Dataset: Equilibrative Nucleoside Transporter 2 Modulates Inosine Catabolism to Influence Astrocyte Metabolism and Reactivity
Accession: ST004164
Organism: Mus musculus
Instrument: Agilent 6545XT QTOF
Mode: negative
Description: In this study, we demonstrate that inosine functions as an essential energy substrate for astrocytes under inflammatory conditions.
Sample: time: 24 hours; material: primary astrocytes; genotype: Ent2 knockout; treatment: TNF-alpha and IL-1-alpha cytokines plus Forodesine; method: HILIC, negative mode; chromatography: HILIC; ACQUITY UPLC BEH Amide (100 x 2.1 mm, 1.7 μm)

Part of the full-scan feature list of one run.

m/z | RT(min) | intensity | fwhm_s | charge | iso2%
212.0 | 2.56 | 9.8e2 | 2 | - | -
237.1 | 2.57 | 2.6e3 | 2 | - | -
128.0 | 2.57 | 8.4e3 | 3 | 1 | -
146.0 | 2.57 | 5.3e2 | 4 | - | -
74.0 | 2.57 | 4.6e2 | 2 | - | -
165.0 | 2.60 | 1.0e3 | 23 | - | -
121.0 | 2.61 | 3.2e3 | 46 | - | -
141.0 | 2.62 | 4.5e2 | 3 | - | -
77.0 | 2.64 | 1.2e3 | 48 | - | -
77.0 | 2.66 | 2.2e3 | 67 | - | -
173.0 | 2.66 | 4.2e2 | 6 | - | -
124.0 | 2.71 | 3.6e4 | 12 | - | -
249.0 | 2.71 | 1.3e3 | 6 | - | -
190.0 | 2.71 | 5.7e2 | 38 | - | -
271.0 | 2.74 | 2.0e3 | 11 | - | -
146.0 | 2.74 | 1.2e3 | 37 | - | -
223.1 | 2.78 | 3.8e2 | 5 | - | -
59.0 | 2.86 | 7.8e2 | 7 | - | -
141.0 | 2.86 | 6.0e2 | 9 | - | -
206.0 | 2.86 | 5.1e2 | 10 | - | -
352.1 | 2.86 | 1.7e3 | 2 | - | -
116.1 | 2.90 | 6.1e2 | 15 | - | -
173.0 | 2.91 | 4.6e2 | 16 | - | -
180.1 | 2.91 | 6.4e2 | 9 | - | -
85.0 | 2.91 | 4.1e2 | 4 | - | -
154.9 | 2.92 | 3.9e2 | 11 | - | -
271.0 | 3.00 | 2.1e3 | 11 | - | -
237.1 | 3.00 | 6.8e2 | 5 | - | -
128.0 | 3.03 | 3.9e3 | 6 | - | -
124.0 | 3.04 | 9.9e4 | 6 | 1 | 3
80.0 | 3.05 | 3.4e4 | 5 | 1 | 4
249.0 | 3.05 | 2.4e3 | 4 | - | -
146.0 | 3.06 | 4.3e2 | 3 | - | -
217.0 | 3.12 | 1.2e3 | 13 | - | -
201.0 | 3.12 | 9.4e2 | 12 | - | -
206.0 | 3.12 | 4.0e2 | 4 | - | -
114.1 | 3.15 | 9.6e2 | 11 | - | -
181.1 | 3.15 | 8.4e2 | 8 | - | -
249.0 | 3.16 | 1.8e3 | 69 | - | -
154.9 | 3.17 | 6.4e2 | 8 | - | -
187.1 | 3.19 | 8.1e2 | 4 | - | -
135.0 | 3.19 | 3.9e2 | 9 | - | -
173.0 | 3.20 | 9.3e2 | 8 | - | -
223.1 | 3.21 | 5.5e2 | 5 | - | -
95.0 | 3.24 | 7.2e2 | 46 | - | -
350.9 | 3.25 | 6.5e2 | 2 | - | -
119.0 | 3.26 | 4.0e3 | 2 | - | -
294.9 | 3.26 | 1.6e3 | 3 | - | -
546.8 | 3.26 | 5.3e2 | 2 | - | -
392.9 | 3.26 | 2.8e3 | 4 | - | -
141.0 | 3.26 | 2.6e3 | 5 | - | -
159.0 | 3.26 | 7.6e2 | 5 | - | -
394.9 | 3.26 | 7.1e2 | 3 | - | -
644.8 | 3.26 | 5.6e2 | 3 | - | -
490.9 | 3.27 | 1.7e3 | 6 | - | -
115.0 | 3.27 | 1.5e3 | 5 | - | -
492.9 | 3.27 | 6.8e2 | 5 | - | -
312.9 | 3.27 | 6.7e2 | 8 | - | -
840.7 | 3.27 | 5.6e2 | 4 | - | -
742.8 | 3.27 | 5.2e2 | 5 | - | -
744.8 | 3.27 | 4.6e2 | 3 | - | -
690.8 | 3.28 | 5.1e2 | 17 | - | -
588.8 | 3.29 | 4.0e3 | 9 | 1 | -
604.9 | 3.29 | 2.6e3 | 14 | 1 | -
590.8 | 3.29 | 1.4e3 | 8 | - | -
842.7 | 3.29 | 4.1e2 | 4 | - | -
686.8 | 3.30 | 6.0e3 | 12 | 1 | -
408.9 | 3.30 | 4.9e3 | 9 | 1 | 24
506.9 | 3.30 | 4.1e3 | 8 | 1 | -
310.9 | 3.30 | 2.9e3 | 11 | - | -
508.9 | 3.30 | 1.5e3 | 9 | - | -
606.9 | 3.30 | 1.0e3 | 16 | - | -
938.7 | 3.30 | 4.2e2 | 6 | - | -
143.0 | 3.30 | 4.0e2 | 13 | - | -
787.8 | 3.30 | 3.9e2 | 16 | - | -
952.7 | 3.30 | 3.8e2 | 4 | - | -
688.8 | 3.31 | 2.7e3 | 14 | 1 | -
886.8 | 3.31 | 5.4e2 | 22 | - | -
784.8 | 3.31 | 5.0e3 | 16 | 1 | -
981.7 | 3.31 | 9.2e2 | 20 | - | -
786.8 | 3.32 | 2.5e3 | 17 | - | -
788.8 | 3.32 | 6.0e2 | 19 | - | -
159.0 | 3.33 | 1.6e4 | 5 | - | -
982.7 | 3.33 | 2.8e3 | 20 | - | -
1080.7 | 3.33 | 1.6e3 | 20 | - | -
884.8 | 3.34 | 2.2e3 | 20 | - | -
980.7 | 3.35 | 3.6e3 | 20 | - | -
882.8 | 3.35 | 3.2e3 | 21 | 1 | -
1082.7 | 3.35 | 5.4e2 | 20 | - | -
983.7 | 3.36 | 4.9e2 | 21 | - | -
1079.7 | 3.36 | 4.7e2 | 19 | - | -
984.7 | 3.36 | 7.5e2 | 22 | - | -
1274.7 | 3.36 | 4.0e2 | 19 | 1 | -
160.0 | 3.37 | 7.5e2 | 25 | - | -
1078.7 | 3.38 | 1.5e3 | 20 | - | -
885.8 | 3.38 | 4.6e2 | 17 | - | -
1081.7 | 3.38 | 3.9e2 | 14 | - | -
1178.7 | 3.41 | 1.0e3 | 20 | - | -
256.0 | 3.41 | 1.3e3 | 25 | - | -
1276.7 | 3.42 | 5.0e2 | 20 | - | -
